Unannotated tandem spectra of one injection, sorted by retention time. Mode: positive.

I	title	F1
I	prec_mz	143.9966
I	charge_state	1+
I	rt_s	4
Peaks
79.018 (5),
84.960 (100),
97.007 (12),
102.970 (19),
120.023 (37),
120.981 (8),
121.966 (5),
122.019 (69)

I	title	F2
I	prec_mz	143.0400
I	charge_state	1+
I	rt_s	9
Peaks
70.013 (5),
72.937 (5),
79.018 (28),
84.960 (100),
88.023 (16),
97.007 (16),
102.013 (7),
102.970 (20),
120.023 (89),
120.981 (8)

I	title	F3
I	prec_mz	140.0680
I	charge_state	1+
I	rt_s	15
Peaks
56.965 (6),
57.935 (8),
74.097 (67),
80.945 (9),
82.014 (7),
98.961 (5),
100.024 (40),
114.089 (5),
116.965 (40),
116.971 (51),
117.970 (7),
118.035 (13),
140.068 (100)

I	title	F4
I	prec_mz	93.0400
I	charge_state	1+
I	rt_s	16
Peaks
56.965 (6),
60.958 (10),
71.029 (100),
80.035 (19)

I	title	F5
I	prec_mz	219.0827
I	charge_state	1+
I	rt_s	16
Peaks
62.982 (11),
86.993 (7),
159.050 (70),
177.061 (38),
202.056 (3),
219.083 (100)

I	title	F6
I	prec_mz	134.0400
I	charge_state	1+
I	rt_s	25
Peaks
56.965 (8),
72.937 (6),
74.938 (26),
75.936 (10),
78.997 (10),
84.960 (44),
92.948 (9),
93.013 (6),
97.007 (40),
102.013 (8),
102.970 (7),
111.023 (73),
115.964 (21),
116.962 (5),
120.023 (100),
134.039 (48)

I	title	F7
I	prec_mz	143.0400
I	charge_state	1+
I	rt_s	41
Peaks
56.965 (5),
70.013 (7),
72.937 (5),
78.997 (4),
79.018 (50),
84.960 (100),
88.023 (27),
97.007 (20),
102.013 (8),
102.970 (21),
120.023 (98),
120.981 (8)

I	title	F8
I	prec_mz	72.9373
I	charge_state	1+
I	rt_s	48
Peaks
55.055 (92),
55.935 (16),
56.058 (6),
57.058 (20),
72.937 (100)

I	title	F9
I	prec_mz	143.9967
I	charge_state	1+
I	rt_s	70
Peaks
84.960 (100),
97.008 (13),
102.970 (18),
120.024 (45),
120.981 (7),
121.966 (8),
122.019 (79)

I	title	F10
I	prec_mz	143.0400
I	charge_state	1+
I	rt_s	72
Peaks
70.013 (5),
72.937 (6),
78.997 (4),
79.018 (33),
84.960 (100),
88.023 (21),
97.007 (17),
102.013 (8),
102.970 (19),
113.964 (5),
120.023 (93),
120.981 (7)

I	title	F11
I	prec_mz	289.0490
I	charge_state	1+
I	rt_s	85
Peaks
56.965 (5),
84.960 (27),
90.977 (26),
126.829 (4),
137.999 (4),
159.927 (5),
160.053 (5),
172.798 (4),
174.023 (8),
174.901 (6),
192.033 (19),
192.910 (17),
210.920 (6),
215.049 (7),
217.064 (6),
235.075 (5),
237.770 (5),
237.908 (7),
248.901 (31),
261.054 (100),
262.058 (8),
266.912 (10),
279.066 (48)

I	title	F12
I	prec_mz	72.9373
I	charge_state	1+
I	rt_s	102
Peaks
55.055 (88),
55.935 (13),
56.058 (7),
57.058 (22),
72.937 (100)

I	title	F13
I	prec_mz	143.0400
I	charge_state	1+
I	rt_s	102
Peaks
70.013 (8),
72.937 (5),
79.018 (43),
84.960 (100),
88.023 (25),
97.008 (16),
102.013 (5),
102.970 (20),
113.964 (5),
120.023 (77),
120.981 (7)

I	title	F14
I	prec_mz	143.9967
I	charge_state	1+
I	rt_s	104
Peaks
56.965 (4),
79.018 (21),
84.960 (100),
88.023 (13),
97.008 (11),
102.970 (19),
120.024 (34),
120.981 (7),
121.966 (6),
122.019 (65)

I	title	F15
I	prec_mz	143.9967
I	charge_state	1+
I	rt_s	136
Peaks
79.018 (5),
84.960 (100),
97.007 (12),
102.970 (18),
120.023 (35),
120.981 (7),
121.966 (6),
122.019 (72)

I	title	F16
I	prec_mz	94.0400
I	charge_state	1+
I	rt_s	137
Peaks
56.965 (6),
71.029 (100),
72.028 (5),
80.034 (30),
94.040 (9)

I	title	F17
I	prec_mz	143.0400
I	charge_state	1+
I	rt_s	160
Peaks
56.965 (5),
70.013 (10),
72.937 (5),
79.018 (49),
84.960 (100),
88.023 (29),
97.008 (14),
102.013 (6),
102.970 (21),
113.964 (5),
120.024 (75),
120.981 (7)

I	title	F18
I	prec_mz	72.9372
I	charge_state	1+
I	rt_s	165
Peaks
55.055 (96),
55.935 (16),
56.058 (6),
57.058 (26),
61.011 (4),
62.990 (5),
72.937 (100)

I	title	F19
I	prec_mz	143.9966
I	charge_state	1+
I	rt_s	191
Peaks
79.018 (24),
84.960 (100),
88.023 (12),
97.007 (14),
102.970 (20),
120.023 (46),
120.981 (7),
121.966 (9),
122.019 (90)

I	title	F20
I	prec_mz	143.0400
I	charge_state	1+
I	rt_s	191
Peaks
56.965 (6),
70.013 (10),
78.997 (4),
79.018 (67),
84.960 (96),
88.023 (35),
97.007 (17),
102.013 (7),
102.970 (18),
120.023 (100),
120.981 (6)

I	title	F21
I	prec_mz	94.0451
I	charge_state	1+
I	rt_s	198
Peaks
62.024 (4),
71.029 (100),
72.028 (8),
80.035 (22)

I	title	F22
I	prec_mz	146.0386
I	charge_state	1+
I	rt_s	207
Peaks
55.935 (7),
64.928 (13),
78.997 (8),
88.953 (16),
88.968 (11),
97.008 (53),
105.954 (5),
120.024 (17),
122.019 (28),
123.022 (10),
123.964 (72),
124.015 (100),
128.951 (37),
130.008 (19),
130.029 (8),
142.025 (10)

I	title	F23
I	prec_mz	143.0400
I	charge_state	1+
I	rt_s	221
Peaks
56.965 (8),
70.013 (13),
78.997 (4),
79.018 (90),
84.960 (67),
88.023 (44),
97.008 (20),
102.013 (9),
102.970 (15),
120.024 (100),
120.981 (5),
143.039 (4)

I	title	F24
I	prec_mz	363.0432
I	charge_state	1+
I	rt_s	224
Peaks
84.960 (13),
180.045 (7),
208.040 (27),
226.050 (14),
232.929 (5),
317.038 (6),
323.056 (8),
335.048 (34),
353.059 (100),
354.062 (5),
363.044 (49)

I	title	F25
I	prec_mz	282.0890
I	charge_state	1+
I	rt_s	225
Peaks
68.050 (6),
92.049 (5),
108.044 (30),
109.048 (6),
124.087 (63),
125.091 (12),
157.015 (5),
158.007 (44),
159.010 (6),
204.044 (6),
205.047 (10),
206.039 (100),
207.043 (13),
213.113 (7),
282.090 (24)

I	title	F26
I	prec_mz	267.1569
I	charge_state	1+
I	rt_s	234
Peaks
84.960 (5),
220.905 (13),
221.068 (5),
267.157 (100)

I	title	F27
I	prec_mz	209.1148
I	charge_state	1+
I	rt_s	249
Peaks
84.960 (100),
85.963 (7),
102.970 (18),
120.981 (4),
125.986 (13),
126.990 (4),
143.997 (27),
145.000 (10),
209.115 (52)

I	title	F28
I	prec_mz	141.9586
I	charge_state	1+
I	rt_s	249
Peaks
56.965 (6),
60.045 (4),
60.958 (7),
70.013 (9),
72.937 (10),
78.997 (4),
79.018 (55),
88.023 (30),
90.948 (5),
97.008 (18),
100.024 (8),
102.013 (8),
113.964 (10),
118.968 (10),
120.024 (100),
131.974 (5)

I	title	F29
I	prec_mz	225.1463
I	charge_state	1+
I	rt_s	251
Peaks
84.960 (54),
101.950 (26),
102.970 (4),
113.964 (5),
119.960 (9),
137.971 (9),
143.037 (4),
143.997 (37),
156.975 (5),
160.987 (24),
162.008 (70),
180.018 (6),
225.146 (100)

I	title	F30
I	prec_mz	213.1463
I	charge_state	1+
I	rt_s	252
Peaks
53.039 (4),
84.960 (65),
88.076 (24),
88.953 (7),
95.049 (6),
102.971 (6),
120.053 (5),
125.986 (6),
130.906 (5),
131.930 (43),
141.001 (40),
143.997 (41),
149.941 (100),
158.025 (5),
172.955 (11),
173.001 (9),
179.975 (5),
213.145 (75)

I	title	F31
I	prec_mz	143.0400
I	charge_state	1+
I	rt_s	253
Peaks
56.965 (9),
60.958 (5),
70.013 (17),
79.018 (100),
84.960 (42),
88.023 (51),
97.008 (14),
102.013 (5),
102.970 (8),
120.024 (71)

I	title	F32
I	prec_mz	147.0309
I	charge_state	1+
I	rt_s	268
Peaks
64.928 (10),
64.955 (7),
88.953 (10),
97.008 (22),
105.954 (8),
120.024 (9),
122.019 (25),
123.023 (15),
123.964 (67),
124.015 (100),
128.951 (8),
129.070 (12),
142.026 (12),
147.030 (8)

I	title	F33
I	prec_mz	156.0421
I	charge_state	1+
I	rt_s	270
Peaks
56.965 (48),
72.937 (75),
73.938 (9),
74.097 (14),
74.938 (23),
77.042 (9),
90.948 (26),
92.948 (8),
93.037 (6),
97.991 (18),
105.073 (85),
108.958 (6),
113.964 (100),
114.965 (17),
115.094 (5),
115.964 (72),
116.002 (8),
128.089 (4),
130.063 (7),
131.974 (47),
132.977 (12),
133.104 (24),
133.975 (28),
156.042 (84)

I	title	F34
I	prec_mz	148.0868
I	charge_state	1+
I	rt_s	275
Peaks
71.930 (4),
88.953 (30),
89.940 (14),
97.008 (44),
106.963 (4),
107.950 (16),
120.023 (16),
121.029 (6),
123.963 (4),
124.015 (15),
125.018 (5),
125.961 (26),
130.008 (6),
130.029 (5),
130.966 (22),
148.087 (100)

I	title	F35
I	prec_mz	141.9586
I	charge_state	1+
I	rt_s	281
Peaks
56.965 (8),
70.013 (17),
79.018 (100),
88.023 (53),
97.008 (6),
118.968 (4),
120.023 (38)

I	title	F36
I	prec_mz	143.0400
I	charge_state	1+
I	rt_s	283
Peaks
56.965 (9),
60.958 (4),
70.013 (18),
79.018 (100),
84.960 (19),
88.023 (47),
97.008 (7),
120.023 (38)

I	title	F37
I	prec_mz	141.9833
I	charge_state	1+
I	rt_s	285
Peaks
56.965 (9),
70.013 (14),
79.018 (72),
84.960 (51),
88.023 (40),
97.008 (14),
102.970 (10),
120.023 (39),
121.966 (11),
122.019 (100)

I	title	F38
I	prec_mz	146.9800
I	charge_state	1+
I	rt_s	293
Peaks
64.928 (10),
64.955 (8),
97.007 (10),
105.954 (7),
122.019 (29),
123.023 (12),
123.964 (76),
124.015 (100),
128.951 (6),
142.025 (15),
146.980 (6)

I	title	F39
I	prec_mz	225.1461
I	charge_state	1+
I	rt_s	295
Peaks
83.056 (4),
84.960 (73),
101.950 (43),
102.970 (9),
115.963 (4),
116.002 (5),
119.960 (22),
137.971 (11),
143.997 (33),
160.976 (5),
160.987 (35),
162.007 (92),
178.999 (5),
180.018 (9),
185.024 (7),
201.973 (7),
225.146 (100)

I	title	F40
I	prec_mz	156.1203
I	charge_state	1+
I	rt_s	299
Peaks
56.965 (33),
72.937 (8),
74.097 (7),
74.938 (15),
77.042 (10),
87.062 (5),
92.948 (4),
93.037 (7),
97.991 (9),
105.073 (100),
113.964 (9),
114.966 (7),
115.964 (50),
116.002 (6),
128.089 (6),
130.063 (4),
133.104 (25),
133.975 (13)

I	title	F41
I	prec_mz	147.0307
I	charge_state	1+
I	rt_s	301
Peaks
64.928 (11),
64.955 (9),
88.952 (8),
97.008 (15),
105.954 (8),
122.019 (23),
123.022 (9),
123.964 (65),
124.015 (100),
128.950 (6),
142.025 (13),
147.031 (7)

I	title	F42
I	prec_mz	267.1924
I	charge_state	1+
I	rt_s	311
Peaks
220.906 (10),
239.892 (6),
267.193 (100)

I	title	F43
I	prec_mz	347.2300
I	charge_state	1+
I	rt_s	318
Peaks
53.586 (2),
55.152 (3),
70.498 (3),
76.948 (3),
80.948 (18),
113.333 (3),
347.230 (100)

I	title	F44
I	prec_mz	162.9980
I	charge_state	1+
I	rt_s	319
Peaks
80.945 (8),
82.014 (18),
84.960 (4),
100.024 (100),
116.966 (12),
117.069 (10),
118.035 (35),
121.065 (5),
121.957 (5),
122.019 (4),
123.040 (8),
138.034 (4),
139.982 (35),
140.030 (54),
145.065 (16)

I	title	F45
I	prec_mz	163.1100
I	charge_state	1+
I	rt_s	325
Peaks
82.014 (16),
100.024 (100),
105.033 (10),
116.966 (9),
118.035 (37),
123.040 (10),
123.080 (7),
139.982 (17),
140.030 (27),
145.064 (4),
163.112 (27)

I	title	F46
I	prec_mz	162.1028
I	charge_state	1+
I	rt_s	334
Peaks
82.014 (17),
100.024 (100),
105.033 (8),
116.966 (5),
118.035 (36),
123.040 (9),
139.982 (13),
140.030 (27),
140.972 (4)

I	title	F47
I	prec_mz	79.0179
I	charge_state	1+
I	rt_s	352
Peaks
56.965 (9),
61.011 (27),
62.019 (7),
63.998 (71),
79.021 (100)

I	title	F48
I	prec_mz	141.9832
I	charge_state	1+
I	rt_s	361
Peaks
56.965 (9),
70.013 (19),
79.018 (100),
88.023 (47),
118.967 (7),
120.023 (7)

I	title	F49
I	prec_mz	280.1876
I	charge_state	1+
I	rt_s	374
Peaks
51.984 (3),
57.058 (4),
82.945 (5),
84.960 (9),
216.951 (23),
226.157 (4),
234.961 (34),
280.188 (100)

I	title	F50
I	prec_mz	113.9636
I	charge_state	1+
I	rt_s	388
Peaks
71.029 (100),
72.937 (48),
80.034 (22),
90.948 (16),
91.001 (4),
100.024 (5),
113.964 (6)

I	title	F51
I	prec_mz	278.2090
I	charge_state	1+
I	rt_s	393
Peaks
55.008 (4),
80.948 (34),
90.977 (7),
129.071 (4),
204.044 (6),
213.923 (24),
219.059 (4),
278.208 (100)

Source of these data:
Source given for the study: food fermentation metagenome
Acquired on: Q Exactive
Preparation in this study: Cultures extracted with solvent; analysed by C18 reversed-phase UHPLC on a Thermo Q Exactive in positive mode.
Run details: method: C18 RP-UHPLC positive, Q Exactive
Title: cheese cultures - Jan 2018
Keywords: cheese, bacteria, fungi, untargeted
